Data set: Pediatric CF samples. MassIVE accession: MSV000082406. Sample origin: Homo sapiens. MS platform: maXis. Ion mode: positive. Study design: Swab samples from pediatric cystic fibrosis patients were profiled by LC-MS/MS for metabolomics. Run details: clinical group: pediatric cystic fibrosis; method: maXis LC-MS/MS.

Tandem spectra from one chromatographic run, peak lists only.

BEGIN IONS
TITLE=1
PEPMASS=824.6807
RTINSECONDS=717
191.104 6
193.133 6
255.229 100
256.232 28
297.273 6
338.103 6
821.660 9
822.609 6
822.657 14
824.690 24
END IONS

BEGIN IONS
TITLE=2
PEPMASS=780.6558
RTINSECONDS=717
103.075 5
133.082 5
255.229 100
255.288 6
256.234 21
283.264 7
297.277 8
299.256 6
371.218 5
777.577 8
END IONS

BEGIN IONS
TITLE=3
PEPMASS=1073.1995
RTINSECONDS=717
399.217 7
513.391 7
990.687 8
1068.770 15
1069.259 12
1069.754 7
1070.218 60
1070.720 100
1071.220 35
1073.205 60
END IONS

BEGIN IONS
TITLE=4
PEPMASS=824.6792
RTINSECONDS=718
177.103 5
183.207 5
255.230 100
256.233 13
283.261 7
297.279 7
337.102 4
809.573 4
821.661 10
824.677 24
END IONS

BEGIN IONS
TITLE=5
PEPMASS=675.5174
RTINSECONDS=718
283.260 58
307.261 5
337.102 33
365.133 100
389.233 4
438.289 4
563.390 6
671.556 5
673.501 24
675.517 23
END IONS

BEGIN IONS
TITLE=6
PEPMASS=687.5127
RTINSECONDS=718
283.262 19
387.244 22
401.240 20
402.232 15
403.247 100
667.783 26
684.549 19
685.510 36
685.544 37
687.504 68
END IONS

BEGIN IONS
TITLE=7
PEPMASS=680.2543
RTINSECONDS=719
151.110 3
207.136 2
283.262 7
337.103 51
338.102 9
365.134 100
366.137 22
395.255 4
396.258 3
397.267 4
END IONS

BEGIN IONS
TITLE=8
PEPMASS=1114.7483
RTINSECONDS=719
177.113 8
323.178 9
333.171 8
444.318 9
513.382 18
557.419 11
1111.762 81
1112.265 52
1112.761 39
1114.747 100
END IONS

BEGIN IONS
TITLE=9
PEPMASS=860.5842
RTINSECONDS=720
365.139 7
409.768 5
423.356 6
543.439 5
792.596 100
793.596 40
794.607 14
814.577 5
842.589 5
857.594 5
END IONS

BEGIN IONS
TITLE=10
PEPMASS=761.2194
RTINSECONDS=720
115.071 60
117.088 67
175.131 100
184.072 62
186.120 61
233.172 67
447.292 46
505.334 54
737.506 63
759.580 49
END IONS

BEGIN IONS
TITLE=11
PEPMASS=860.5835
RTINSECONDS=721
259.166 7
365.135 7
496.325 7
543.433 11
680.618 6
792.598 100
793.595 48
794.590 18
857.668 9
858.657 6
END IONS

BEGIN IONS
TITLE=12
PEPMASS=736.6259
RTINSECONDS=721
107.082 6
125.129 6
200.152 6
219.174 6
255.229 100
256.231 10
283.262 23
284.266 7
453.296 20
734.582 8
END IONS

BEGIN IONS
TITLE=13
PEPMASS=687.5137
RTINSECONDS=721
283.266 13
389.226 12
401.224 24
402.230 23
403.243 100
404.247 20
467.304 13
667.793 15
685.503 22
687.508 58
END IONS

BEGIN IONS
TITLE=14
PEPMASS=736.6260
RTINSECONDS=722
121.096 12
184.069 10
195.120 8
255.229 100
256.236 24
283.262 24
297.273 10
453.294 21
733.561 8
733.608 9
END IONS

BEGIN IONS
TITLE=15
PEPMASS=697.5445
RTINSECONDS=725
383.215 16
385.236 15
387.248 15
411.240 17
413.265 37
415.287 19
694.550 16
695.527 57
695.573 44
697.554 100
END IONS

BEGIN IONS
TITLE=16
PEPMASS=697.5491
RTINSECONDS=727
213.165 7
383.224 17
387.249 10
411.248 15
413.267 8
417.251 7
695.514 25
695.574 28
695.629 9
697.556 100
END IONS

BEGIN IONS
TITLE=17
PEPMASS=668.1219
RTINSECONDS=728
244.166 24
389.248 44
447.296 37
467.305 33
511.416 38
563.374 27
621.422 48
664.549 54
665.543 36
668.120 100
END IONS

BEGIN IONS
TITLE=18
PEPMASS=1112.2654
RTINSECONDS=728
111.988 6
362.939 5
513.397 8
514.406 9
573.897 7
872.393 7
1109.760 6
1109.967 5
1110.702 5
1112.266 100
END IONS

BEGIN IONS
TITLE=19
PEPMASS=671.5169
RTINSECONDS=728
345.200 16
387.247 100
389.228 12
602.505 23
667.790 43
668.119 15
668.453 27
669.118 14
669.508 25
671.521 67
END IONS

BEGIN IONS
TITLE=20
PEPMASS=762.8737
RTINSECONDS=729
117.088 43
157.117 58
175.130 100
184.070 75
186.120 43
233.171 77
389.255 43
563.373 45
621.422 42
737.506 47
END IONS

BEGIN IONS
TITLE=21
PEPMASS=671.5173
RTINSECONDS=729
263.121 13
385.226 13
387.248 100
388.241 14
602.512 19
667.787 21
668.129 11
668.452 38
669.500 26
671.522 79
END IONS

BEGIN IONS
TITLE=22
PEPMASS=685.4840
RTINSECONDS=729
151.107 40
175.130 48
233.170 100
363.254 48
403.251 46
503.322 37
621.416 74
679.460 74
682.552 34
683.544 94
END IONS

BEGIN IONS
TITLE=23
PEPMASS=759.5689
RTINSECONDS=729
115.071 55
117.087 58
157.120 58
175.129 74
184.069 63
233.172 100
505.335 46
737.496 49
755.567 40
757.551 50
END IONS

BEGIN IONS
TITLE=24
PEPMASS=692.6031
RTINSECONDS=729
255.231 100
256.230 20
283.259 34
297.282 12
325.220 9
383.215 10
384.223 9
668.462 10
689.528 11
690.528 9
END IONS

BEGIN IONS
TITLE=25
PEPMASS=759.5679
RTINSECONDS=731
117.087 79
157.120 60
175.130 100
184.069 79
233.172 89
291.214 50
445.233 49
447.292 44
505.338 49
759.575 52
END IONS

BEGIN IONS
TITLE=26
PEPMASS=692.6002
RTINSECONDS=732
229.154 6
255.229 100
256.235 20
283.259 21
297.277 6
309.276 6
361.234 6
383.222 9
623.531 6
689.548 5
END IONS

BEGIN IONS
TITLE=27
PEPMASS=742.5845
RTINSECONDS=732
205.153 21
255.227 30
283.257 34
307.266 30
317.208 25
411.363 28
455.309 21
603.516 26
739.600 100
740.603 43
END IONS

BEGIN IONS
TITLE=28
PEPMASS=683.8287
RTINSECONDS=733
117.087 70
175.129 63
233.173 61
338.105 46
365.134 89
366.137 100
447.289 53
505.335 45
679.458 49
681.541 48
END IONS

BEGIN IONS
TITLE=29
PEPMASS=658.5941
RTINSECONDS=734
95.080 8
135.112 8
309.276 100
310.277 17
317.164 7
343.212 12
345.242 15
361.234 9
373.236 7
655.517 20
END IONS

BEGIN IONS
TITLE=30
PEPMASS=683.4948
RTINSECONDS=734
117.087 49
175.130 100
337.105 53
338.107 69
365.134 99
366.135 95
389.246 49
447.292 46
621.416 43
679.455 45
END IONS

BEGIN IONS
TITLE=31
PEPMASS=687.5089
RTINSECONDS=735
117.087 34
380.245 21
380.741 22
389.247 27
403.245 100
409.265 22
438.285 29
505.332 26
563.375 19
679.461 39
END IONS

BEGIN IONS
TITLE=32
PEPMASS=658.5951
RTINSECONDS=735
309.277 100
310.281 24
343.220 22
345.196 14
345.244 26
373.226 16
655.491 14
655.531 15
656.488 14
656.533 13
END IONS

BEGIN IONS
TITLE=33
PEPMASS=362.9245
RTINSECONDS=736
90.966 6
105.030 100
106.032 11
109.097 5
110.097 5
158.958 11
163.073 65
164.076 22
243.097 13
361.238 6
END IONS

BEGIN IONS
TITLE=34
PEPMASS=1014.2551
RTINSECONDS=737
117.086 77
175.129 59
233.171 83
331.223 59
389.262 68
621.414 100
737.500 50
853.579 45
1012.750 57
1014.250 94
END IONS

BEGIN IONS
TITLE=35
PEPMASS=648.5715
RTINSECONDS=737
105.064 2
255.230 13
256.235 2
264.270 1
283.260 4
297.278 2
337.102 100
337.181 2
338.106 13
367.222 2
END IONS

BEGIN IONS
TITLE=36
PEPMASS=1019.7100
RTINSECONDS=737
157.118 25
233.174 16
244.157 16
679.453 15
853.581 15
1016.230 42
1016.732 100
1017.241 31
1017.727 31
1019.716 60
END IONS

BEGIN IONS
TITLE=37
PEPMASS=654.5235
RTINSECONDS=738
287.241 3
337.102 100
338.106 31
339.106 7
343.225 6
369.237 19
370.244 6
651.534 4
652.545 4
654.530 8
END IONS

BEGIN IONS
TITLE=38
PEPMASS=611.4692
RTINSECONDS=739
239.094 14
283.259 22
309.277 100
310.284 11
327.231 8
355.069 16
551.446 22
552.446 10
609.495 34
611.465 13
END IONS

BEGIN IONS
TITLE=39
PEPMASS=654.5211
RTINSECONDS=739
283.257 2
337.103 100
338.108 50
339.109 6
343.223 5
369.237 17
370.240 5
636.602 2
651.558 6
652.556 4
END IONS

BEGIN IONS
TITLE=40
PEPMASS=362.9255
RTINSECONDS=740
105.029 100
154.026 8
158.961 14
163.072 98
164.077 52
226.949 10
243.093 12
244.101 9
346.152 8
361.288 8
END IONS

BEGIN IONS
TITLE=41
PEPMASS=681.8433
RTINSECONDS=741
117.087 18
157.120 10
175.130 15
233.172 17
337.103 48
338.107 11
365.134 100
366.139 26
447.292 15
505.333 15
END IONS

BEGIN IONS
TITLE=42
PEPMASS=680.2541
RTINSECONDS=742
117.089 9
175.131 8
337.101 47
338.107 10
365.134 100
366.137 21
367.141 6
505.333 7
563.378 6
621.411 6
END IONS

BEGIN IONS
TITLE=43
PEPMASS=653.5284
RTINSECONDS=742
329.205 2
337.103 100
338.106 24
339.111 3
369.238 6
371.257 2
373.233 2
651.519 2
651.559 2
653.534 21
END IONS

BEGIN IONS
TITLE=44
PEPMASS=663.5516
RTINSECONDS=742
123.079 12
159.121 14
325.202 10
351.222 11
362.237 10
367.224 18
383.220 15
438.290 14
661.521 22
663.549 100
END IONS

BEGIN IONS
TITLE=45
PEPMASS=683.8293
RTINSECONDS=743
117.086 60
157.118 64
175.129 100
233.171 78
366.138 58
447.290 88
505.331 65
563.372 59
621.415 71
679.464 58
END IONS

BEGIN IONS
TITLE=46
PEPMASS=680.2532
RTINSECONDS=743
117.085 8
175.129 6
233.172 9
337.103 44
338.107 9
365.133 100
366.137 24
447.291 6
505.335 8
563.377 6
END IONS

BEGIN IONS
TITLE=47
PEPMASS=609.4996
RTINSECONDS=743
119.079 11
239.141 10
283.267 10
299.158 29
303.016 10
311.195 19
329.204 11
337.102 27
338.104 10
609.502 100
END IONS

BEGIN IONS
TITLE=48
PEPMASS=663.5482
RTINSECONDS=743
99.037 9
151.106 8
171.109 7
310.282 8
351.227 11
362.230 9
367.220 9
661.484 8
661.523 17
663.549 100
END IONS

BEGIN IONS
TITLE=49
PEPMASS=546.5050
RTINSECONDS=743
133.097 9
145.095 5
177.160 5
233.082 11
277.137 6
283.262 100
284.263 25
337.105 8
338.104 8
353.252 5
END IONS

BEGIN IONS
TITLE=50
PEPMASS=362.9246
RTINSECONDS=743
104.877 6
105.030 84
106.033 11
111.039 5
159.017 5
163.073 100
164.074 23
165.073 6
243.091 7
314.191 5
END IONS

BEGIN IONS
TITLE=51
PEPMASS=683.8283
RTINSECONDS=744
117.087 84
175.129 97
186.119 67
233.173 100
366.137 54
389.250 74
447.290 88
505.333 69
563.374 80
679.453 65
END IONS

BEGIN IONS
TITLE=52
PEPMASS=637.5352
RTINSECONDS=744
149.094 8
158.960 10
176.115 9
283.265 19
325.203 21
327.194 22
337.101 22
357.239 10
635.510 15
637.532 100
END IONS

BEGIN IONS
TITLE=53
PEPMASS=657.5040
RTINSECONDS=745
309.275 100
310.279 20
317.169 74
343.224 47
345.204 23
371.257 35
373.239 22
654.538 88
655.534 37
657.498 67
END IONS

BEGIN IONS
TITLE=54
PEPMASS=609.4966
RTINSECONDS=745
183.097 13
226.951 8
247.233 12
299.158 44
311.193 21
325.212 22
329.208 17
607.466 9
607.522 17
609.501 100
END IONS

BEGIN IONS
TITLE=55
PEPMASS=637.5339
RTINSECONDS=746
133.099 9
193.160 7
283.263 11
323.144 7
325.196 24
327.187 16
337.102 12
355.223 8
357.236 8
637.532 100
END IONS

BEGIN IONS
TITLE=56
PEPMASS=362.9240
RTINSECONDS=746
95.081 8
105.030 100
106.032 9
150.058 7
163.073 78
164.078 9
207.130 6
243.093 25
361.198 7
361.226 7
END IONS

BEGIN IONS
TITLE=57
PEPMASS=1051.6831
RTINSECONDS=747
399.274 12
1018.724 20
1019.198 12
1019.699 15
1047.225 17
1048.198 71
1048.706 100
1049.204 68
1049.723 40
1051.691 35
END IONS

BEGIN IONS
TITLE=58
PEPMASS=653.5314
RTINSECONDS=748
135.112 1
317.172 2
337.102 100
338.105 22
339.109 3
343.230 1
345.237 2
369.239 2
651.547 3
653.533 26
END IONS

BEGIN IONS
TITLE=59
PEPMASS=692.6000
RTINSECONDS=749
255.227 100
256.232 15
283.264 18
297.272 10
298.280 6
405.268 6
409.275 8
437.295 6
690.517 7
690.563 13
END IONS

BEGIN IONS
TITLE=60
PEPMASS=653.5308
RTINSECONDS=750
195.095 2
317.171 2
337.102 100
338.105 18
339.109 5
343.220 3
369.234 2
651.493 2
651.551 6
653.533 33
END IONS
